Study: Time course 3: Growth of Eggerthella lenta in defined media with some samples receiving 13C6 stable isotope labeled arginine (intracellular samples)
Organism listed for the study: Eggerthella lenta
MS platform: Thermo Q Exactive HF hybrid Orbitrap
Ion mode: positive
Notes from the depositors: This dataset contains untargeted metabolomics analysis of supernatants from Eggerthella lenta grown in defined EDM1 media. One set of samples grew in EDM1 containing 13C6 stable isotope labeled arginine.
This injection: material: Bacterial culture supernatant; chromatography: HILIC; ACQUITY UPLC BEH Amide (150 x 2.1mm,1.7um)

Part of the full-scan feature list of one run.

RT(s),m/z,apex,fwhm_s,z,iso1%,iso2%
550,228.1966,1.5e5,23,-,-,-
550,215.1053,1.2e5,10,-,-,-
550,113.9638,6.6e4,22,-,-,-
550,157.0837,5.8e4,13,-,-,-
551,90.0551,4.9e5,7,-,-,-
551,214.1121,2.4e5,5,-,-,-
551,88.0758,2.3e5,44,-,-,-
551,127.0980,1.2e5,4,-,-,-
551,197.1681,8.2e4,16,-,-,-
551,161.1286,6.4e4,3,-,-,-
551,158.9615,4.9e4,7,-,-,-
551,303.8842,4.5e4,15,-,-,-
551,110.0602,4.5e4,13,-,-,-
551,127.0867,4.4e4,14,-,-,-
551,60.0446,3.8e5,9,-,-,-
551,95.0492,2.9e5,12,-,-,-
551,106.0500,2.2e5,12,-,-,-
551,136.0619,1.9e5,36,-,-,-
551,104.0707,1.4e5,22,-,-,-
551,494.8124,1.1e5,17,-,-,-
551,119.0856,6.6e4,7,-,-,-
551,89.0597,6.3e4,17,-,-,-
551,91.0543,5.6e4,9,-,-,-
551,195.1230,4.8e4,12,-,-,-
551,132.0657,4.5e4,5,-,-,-
552,214.1488,2.9e5,10,-,-,-
552,196.1802,1.8e5,25,-,-,-
552,142.9482,1.2e5,3,-,-,-
552,291.9068,1.2e5,2,-,-,-
552,214.1324,7.2e4,8,-,-,-
552,198.1961,7.1e4,10,-,-,-
552,214.0438,5.7e4,7,-,-,-
552,147.0766,5.6e4,5,-,-,-
552,370.8399,5.5e4,8,-,-,-
552,132.1077,5.5e4,4,-,-,-
552,343.2121,4.5e4,30,-,-,-
553,445.8265,5.9e4,2,-,-,-
553,240.9257,5.0e4,7,-,-,-
554,448.8355,5.4e4,8,-,-,-
554,198.1739,4.7e4,7,-,-,-
554,234.9563,4.3e4,7,-,-,-
554,77.0389,7.2e5,6,-,-,-
554,120.0656,6.4e5,45,-,-,-
554,60.0446,4.0e5,6,-,-,-
554,174.1239,3.9e5,4,-,-,-
554,269.0263,1.9e5,4,-,-,-
554,312.0323,6.2e4,2,-,-,-
555,214.0567,1.0e5,3,-,-,-
555,214.1264,7.4e4,6,-,-,-
556,196.1616,2.3e5,22,-,-,-
556,214.0637,1.6e5,8,-,-,-
556,198.1814,1.5e5,7,-,-,-
556,196.9609,1.4e5,5,-,-,-
556,446.8347,9.6e4,7,-,-,-
556,278.8764,8.3e4,5,-,-,-
556,124.0871,1.3e5,62,-,-,-
556,231.1110,1.3e5,5,-,-,-
556,419.3162,8.7e4,27,1,29,-
556,120.9662,7.4e4,5,-,-,-
556,158.0352,5.1e4,4,-,-,-
556,200.0745,4.7e4,17,-,-,-
556,416.8610,4.4e4,5,-,-,-
557,348.8576,1.7e5,9,-,-,-
557,151.6005,8.4e4,3,-,-,-
557,159.0266,5.1e4,9,-,-,-
557,213.9757,4.4e4,6,-,-,-
558,229.6743,2.0e5,5,2,37,-
558,213.2078,1.1e5,7,-,-,-
558,299.0369,9.7e4,2,-,-,-
558,214.9773,9.0e4,5,-,-,-
558,177.0871,8.0e4,13,-,-,-
558,214.2038,6.0e4,18,-,-,-
558,193.9299,4.4e4,12,-,-,-
558,224.0595,9.7e4,12,-,-,-
559,103.9557,6.3e4,13,-,-,-
559,214.0673,1.7e5,8,-,-,-
559,197.1674,7.2e4,15,-,-,-
560,61.0399,2.7e5,33,-,-,-
560,214.1192,1.1e5,6,-,-,-
560,189.1351,1.1e5,3,-,-,-
560,231.1029,6.7e4,12,-,-,-
560,293.0983,6.0e4,10,-,-,-
561,144.9824,4.8e5,15,1,6,49
561,70.0653,3.9e5,2,-,-,-
561,60.0446,3.1e5,5,-,-,-
561,323.0845,2.1e5,4,-,-,-
561,142.0864,2.1e5,45,-,-,-
561,196.1805,1.7e5,5,-,-,-
561,186.1492,1.2e5,37,-,-,-
561,405.9504,1.1e5,5,-,-,-
561,88.1121,7.6e4,21,-,-,-
561,159.1211,7.2e4,24,-,-,-
561,170.0273,6.7e4,12,-,-,-
561,196.1196,6.3e4,35,-,-,-
561,234.1153,6.2e4,32,-,-,-
561,111.0747,5.2e5,6,-,-,-
561,214.0704,4.0e5,5,-,-,-
561,214.0302,3.1e5,10,-,-,-
561,93.0448,2.4e5,6,-,-,-
561,214.1155,1.8e5,5,-,-,-
561,82.0527,1.7e5,5,-,-,-
561,110.0738,1.4e5,3,-,-,-
561,156.6261,8.7e4,5,-,-,-
561,119.0855,8.6e4,4,-,-,-
561,155.5299,7.7e4,4,-,-,-
561,139.0503,7.2e4,6,-,-,-
561,118.0884,6.8e4,24,-,-,-
561,134.0838,6.3e4,4,-,-,-
561,163.0537,5.0e4,4,-,-,-
561,73.0890,4.7e4,8,-,-,-
561,170.1175,4.6e4,20,-,-,-
561,215.1513,4.3e4,14,-,-,-
562,81.0449,7.1e4,6,-,-,-
562,178.0588,6.0e5,6,-,-,-
562,333.1289,4.8e4,4,-,-,-
563,95.0605,3.2e5,6,-,-,-
563,343.0630,2.0e5,3,-,-,-
563,396.1258,9.8e4,5,-,-,-
563,117.0547,6.2e4,5,-,-,-
563,132.1078,5.5e4,12,-,-,-
563,128.1071,4.8e4,26,-,-,-
563,200.0745,4.4e4,5,-,-,-
563,99.0554,4.2e4,31,-,-,-
564,158.0808,3.9e5,6,-,-,-
564,109.0636,3.0e5,4,1,12,-
564,196.1594,2.1e5,25,-,-,-
564,111.0554,1.9e5,6,-,-,-
564,156.0430,1.5e5,3,-,-,-
564,156.0887,1.2e5,6,-,-,-
564,108.0557,1.1e5,6,-,-,-
564,126.0662,4.5e4,5,-,-,-
564,83.0605,3.1e5,6,-,-,-
564,156.1121,2.8e5,5,-,-,-
564,106.0500,1.4e5,6,-,-,-
564,119.0857,7.0e4,3,-,-,-
565,70.0652,5.2e5,4,-,-,-
566,175.7755,1.9e5,6,-,-,-
566,174.4660,1.8e5,6,-,-,-
566,74.0238,1.3e5,3,-,-,-
566,540.3313,5.7e4,15,-,-,-
566,181.1387,3.6e5,5,-,-,-
566,697.4534,1.0e5,2,-,-,-
567,175.7712,7.3e5,2,-,-,-
567,174.4702,7.2e5,3,-,-,-
567,523.3425,5.4e5,3,-,-,-
567,157.1087,3.8e5,4,-,-,-
567,197.1006,3.7e5,7,-,-,-
567,112.0870,3.6e5,6,-,-,-
567,114.1027,2.3e5,4,-,-,-
567,60.0559,1.8e5,4,-,-,-
567,213.2128,1.8e5,6,-,-,-
567,73.0639,1.6e5,4,-,-,-
567,87.0795,1.5e5,3,-,-,-
567,74.0240,1.5e5,3,-,-,-
567,131.1292,1.3e5,5,-,-,-
567,87.3063,1.3e5,3,-,-,-
567,126.0550,7.2e4,9,-,-,-
567,136.0218,6.3e4,8,-,-,-
567,60.0640,5.3e4,6,-,-,-
567,85.0761,2.6e5,5,-,-,-
567,214.1438,2.1e5,3,-,-,-
567,127.0979,1.2e5,6,-,-,-
567,109.0761,4.7e4,6,-,-,-
568,214.0334,3.8e5,11,-,-,-
568,621.3192,1.8e5,5,-,-,-
568,308.0737,1.1e5,2,-,-,-
568,313.1436,6.3e4,5,-,-,-
568,371.2129,6.2e4,5,-,-,-
569,214.0705,4.0e5,3,-,-,-
569,214.1472,3.6e5,11,-,-,-
569,447.2082,1.5e5,4,-,-,-
569,174.1352,8.4e4,3,-,-,-
569,119.0857,7.3e4,5,-,-,-
569,174.1279,7.0e4,5,-,-,-
569,90.0551,5.8e5,21,-,-,-
569,60.0446,3.5e5,7,-,-,-
569,215.1053,1.4e5,4,-,-,-
569,106.0500,1.2e5,12,-,-,-
569,156.0685,1.1e5,4,-,-,-
570,295.0782,1.3e5,2,-,-,-
570,129.1136,8.1e4,3,-,-,-
570,156.1136,5.9e4,2,-,-,-
572,129.1024,6.5e5,3,-,-,-
572,148.1102,2.4e5,3,-,-,-
572,169.0944,2.6e5,3,-,-,-
572,111.0918,1.1e5,16,-,-,-
572,101.1074,6.6e4,8,-,-,-
573,279.2028,3.6e5,2,-,-,-
573,116.0470,2.1e5,2,-,-,-
573,196.1801,1.5e5,7,-,-,-
573,148.0983,8.6e4,7,-,-,-
573,371.3159,4.2e4,5,-,-,-
574,142.0038,1.6e5,8,-,-,-
574,132.6644,9.9e4,6,-,-,-
575,98.0601,3.8e5,7,-,-,-
575,133.5293,1.9e5,5,-,-,-
575,132.6672,1.7e5,5,-,-,-
575,233.0223,1.5e5,5,-,-,-
575,116.4225,1.4e5,5,-,-,-
575,483.1230,1.3e5,5,-,-,-
